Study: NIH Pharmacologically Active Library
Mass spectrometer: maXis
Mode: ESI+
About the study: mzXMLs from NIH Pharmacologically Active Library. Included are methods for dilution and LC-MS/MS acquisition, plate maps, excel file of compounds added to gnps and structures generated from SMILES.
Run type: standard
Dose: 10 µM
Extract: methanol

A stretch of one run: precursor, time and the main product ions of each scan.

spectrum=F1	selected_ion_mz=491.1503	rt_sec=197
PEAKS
173.094 (1194)
188.012 (1030)
198.083 (1851)
210.023 (1288)
213.101 (10000)
214.102 (1639)
215.115 (1030)
231.920 (1054)
266.013 (1171)
295.053 (4121)
296.059 (1030)
298.057 (1897)
299.060 (1194)
305.049 (2834)

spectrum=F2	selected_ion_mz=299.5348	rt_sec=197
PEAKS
99.040 (4299)
102.091 (4199)
116.104 (8999)
117.081 (3999)
123.116 (10000)
145.046 (4600)
162.968 (4099)
164.997 (3899)
171.057 (4099)
179.956 (4399)
200.150 (4900)
202.106 (3899)
203.913 (4399)
208.969 (5498)

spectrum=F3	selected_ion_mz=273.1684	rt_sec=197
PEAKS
127.045 (4395)
145.043 (5054)
156.083 (4724)
167.069 (4834)
184.111 (5054)
185.114 (4944)
196.112 (10000)
199.093 (5713)
208.934 (7031)
212.152 (5825)
216.939 (4944)
230.062 (4395)
234.951 (5825)
246.139 (4285)

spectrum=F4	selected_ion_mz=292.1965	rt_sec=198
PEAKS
102.088 (4409)
105.918 (4302)
143.085 (5161)
145.052 (10000)
170.969 (4194)
172.098 (4194)
202.106 (5913)
207.946 (4087)
215.122 (5591)
217.135 (4409)
227.144 (4087)
239.951 (4194)
245.154 (5483)
273.957 (4409)

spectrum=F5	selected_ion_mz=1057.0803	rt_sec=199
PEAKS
107.970 (2717)
136.067 (3469)
258.116 (2369)
258.970 (2023)
357.082 (2255)
590.841 (3005)
598.958 (2023)
628.147 (1908)
753.735 (2081)
802.347 (2428)
943.995 (10000)
944.988 (3872)
998.342 (2659)
1054.756 (2023)

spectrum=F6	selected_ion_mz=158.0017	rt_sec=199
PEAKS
97.961 (9819)
116.079 (10000)
117.053 (10000)

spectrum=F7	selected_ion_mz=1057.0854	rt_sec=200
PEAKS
115.080 (5054)
135.013 (5264)
136.073 (10000)
137.087 (5054)
140.065 (3474)
329.232 (4631)
385.918 (3474)
641.925 (4316)
762.909 (4841)
941.669 (5684)
943.979 (6104)
945.005 (3894)
945.998 (4106)
996.236 (3684)

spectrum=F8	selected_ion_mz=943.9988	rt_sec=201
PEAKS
107.968 (7049)
175.032 (5571)
241.059 (7212)
306.241 (8686)
324.213 (5735)
389.013 (10000)
507.465 (8522)
553.584 (6555)
576.759 (6065)
591.915 (5735)
621.733 (6555)
627.633 (5245)
742.693 (7049)
833.367 (5408)

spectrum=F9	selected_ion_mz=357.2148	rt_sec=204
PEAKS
47.913 (1947)
102.091 (5469)
112.952 (2097)
115.037 (4719)
123.114 (4006)
124.119 (2173)
143.093 (3557)
144.105 (2397)
145.048 (2322)
159.062 (5620)
202.107 (10000)
216.121 (6816)
284.186 (2771)
285.171 (1985)

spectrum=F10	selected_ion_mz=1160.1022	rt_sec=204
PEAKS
47.031 (2261)
82.987 (1782)
155.048 (1565)
158.961 (2087)
186.840 (2130)
216.118 (2305)
239.087 (10000)
240.093 (2522)
241.062 (3479)
241.093 (1522)
594.033 (2000)
633.757 (2000)
858.375 (2305)
1044.142 (1434)

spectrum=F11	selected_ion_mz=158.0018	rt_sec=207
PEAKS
97.957 (10000)
115.046 (1758)
117.023 (5386)
140.109 (4614)

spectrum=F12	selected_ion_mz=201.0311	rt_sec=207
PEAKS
97.935 (5615)
101.949 (4473)
122.100 (3245)
122.941 (2632)
139.952 (4036)
140.952 (3596)
141.012 (10000)
142.884 (2280)
158.963 (2808)
175.979 (2544)

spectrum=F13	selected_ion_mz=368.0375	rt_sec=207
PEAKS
115.035 (3259)
119.040 (3037)
120.041 (4221)
136.121 (3259)
156.880 (2888)
158.926 (2815)
184.006 (10000)
185.010 (4148)
186.968 (1185)
255.074 (2074)
298.152 (2666)
329.247 (2296)
334.905 (1111)
339.206 (1407)

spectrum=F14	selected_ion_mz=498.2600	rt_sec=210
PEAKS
95.065 (5215)
98.096 (10000)
125.116 (2766)
126.126 (7129)
136.951 (4363)
143.952 (3298)
227.251 (4468)
244.944 (2554)
259.012 (3723)
325.171 (4468)
382.929 (3831)
409.784 (1915)
474.772 (3936)
474.846 (851)

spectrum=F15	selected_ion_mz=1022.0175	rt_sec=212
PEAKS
377.047 (3750)
386.134 (3269)
479.899 (3750)
566.902 (3557)
586.865 (3845)
719.173 (3364)
769.599 (3462)
828.943 (3750)
830.313 (3076)
856.585 (3076)
943.970 (10000)
944.037 (3174)
945.013 (3750)
1022.007 (3462)

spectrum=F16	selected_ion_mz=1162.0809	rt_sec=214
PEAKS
51.949 (1212)
181.044 (1381)
182.045 (1111)
239.086 (1313)
241.069 (10000)
242.068 (2896)
259.082 (1582)
262.032 (1212)
538.949 (1346)
586.836 (1346)
792.706 (1381)
854.873 (1179)
942.579 (1549)
1011.035 (1279)

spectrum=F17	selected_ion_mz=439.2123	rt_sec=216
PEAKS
123.045 (2830)
218.884 (2632)
218.919 (2236)
251.106 (2566)
259.948 (2830)
269.096 (2830)
269.874 (2764)
361.076 (2236)
366.166 (2698)
375.252 (2632)
394.126 (2368)
394.156 (5659)
409.175 (4146)
439.213 (10000)

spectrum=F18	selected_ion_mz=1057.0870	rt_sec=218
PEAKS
136.073 (6440)
138.072 (3257)
173.078 (2651)
242.071 (3484)
267.137 (2500)
451.959 (2803)
648.609 (2954)
806.654 (2803)
843.685 (2954)
854.658 (3030)
943.992 (10000)
944.086 (3484)
944.942 (2727)
946.007 (2500)

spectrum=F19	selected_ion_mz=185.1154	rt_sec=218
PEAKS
82.173 (1813)
98.982 (10000)
99.105 (1000)
99.260 (625)
101.792 (2563)
136.786 (1562)
156.750 (3000)
157.009 (312)

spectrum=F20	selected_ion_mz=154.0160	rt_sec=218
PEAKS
98.999 (10000)
99.016 (4778)
128.022 (4333)
154.019 (5557)

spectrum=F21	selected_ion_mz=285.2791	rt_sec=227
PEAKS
123.120 (5776)
136.975 (5332)
144.064 (4443)
159.071 (5889)
168.077 (3999)
172.111 (5444)
182.943 (5444)
196.012 (3667)
198.129 (4443)
205.128 (10000)
210.127 (4666)
218.183 (5112)
224.154 (4221)
243.069 (6113)

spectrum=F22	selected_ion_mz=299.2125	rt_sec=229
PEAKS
128.013 (5187)
171.099 (6423)
172.103 (5061)
184.110 (7903)
185.120 (10000)
196.861 (6423)
199.135 (5310)
202.112 (5432)
212.138 (6052)
213.112 (7284)
213.150 (5432)
214.151 (5681)
237.921 (5432)
254.192 (6794)

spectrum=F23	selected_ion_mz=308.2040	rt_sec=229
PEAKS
100.918 (2271)
117.042 (1718)
157.908 (1718)
167.085 (2515)
170.093 (2822)
179.084 (2700)
194.094 (2208)
201.075 (2515)
210.126 (7485)
211.074 (2883)
211.129 (3191)
230.150 (2639)
300.332 (2208)
308.200 (10000)

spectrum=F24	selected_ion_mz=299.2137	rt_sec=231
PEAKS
106.895 (1646)
128.925 (1646)
143.091 (1646)
183.108 (1802)
184.075 (1553)
184.110 (3696)
186.139 (1553)
198.930 (1553)
199.123 (1583)
212.141 (2484)
213.147 (3323)
226.158 (1615)
254.193 (3479)
299.211 (10000)

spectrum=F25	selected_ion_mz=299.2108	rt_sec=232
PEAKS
89.039 (3137)
180.951 (2615)
182.093 (2942)
185.116 (4771)
186.122 (2681)
197.006 (2615)
198.123 (2681)
213.109 (3071)
213.161 (3398)
224.142 (3203)
226.149 (2810)
227.005 (2942)
254.181 (5361)
299.212 (10000)

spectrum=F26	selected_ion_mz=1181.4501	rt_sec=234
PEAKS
98.982 (607)
288.999 (983)
360.298 (549)
407.748 (549)
409.134 (10000)
410.140 (1575)
411.132 (1156)
424.795 (578)
432.973 (708)
444.890 (592)
644.722 (564)
924.663 (607)
939.289 (665)
943.991 (592)

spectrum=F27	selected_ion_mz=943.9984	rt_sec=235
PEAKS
173.010 (3762)
285.891 (4036)
343.814 (3210)
357.398 (3027)
372.089 (4221)
563.783 (3394)
602.772 (3303)
611.793 (3210)
632.890 (2844)
636.837 (3120)
670.847 (3120)
696.813 (2935)
764.747 (3027)
943.998 (10000)

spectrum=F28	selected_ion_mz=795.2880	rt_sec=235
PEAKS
84.042 (3193)
133.984 (3542)
223.085 (2778)
293.186 (2917)
316.890 (3057)
405.408 (2639)
408.797 (3125)
409.133 (10000)
410.133 (4792)
410.161 (5278)
413.422 (2778)
568.325 (3958)
617.734 (2778)
732.385 (2917)

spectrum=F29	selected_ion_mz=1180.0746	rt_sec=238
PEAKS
120.984 (3333)
133.984 (2537)
146.112 (2898)
235.080 (4204)
237.739 (3115)
259.055 (10000)
608.813 (3333)
768.301 (3550)
838.506 (2610)
850.549 (2610)
943.986 (2610)
944.968 (2754)
966.203 (2537)
976.793 (2610)

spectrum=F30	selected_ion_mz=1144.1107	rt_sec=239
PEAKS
158.109 (1838)
197.845 (1371)
222.147 (1589)
223.093 (10000)
224.046 (1620)
224.085 (1309)
227.131 (1309)
227.158 (1620)
240.201 (1339)
265.134 (1682)
330.041 (1401)
758.085 (1339)
776.438 (1993)
944.010 (4143)
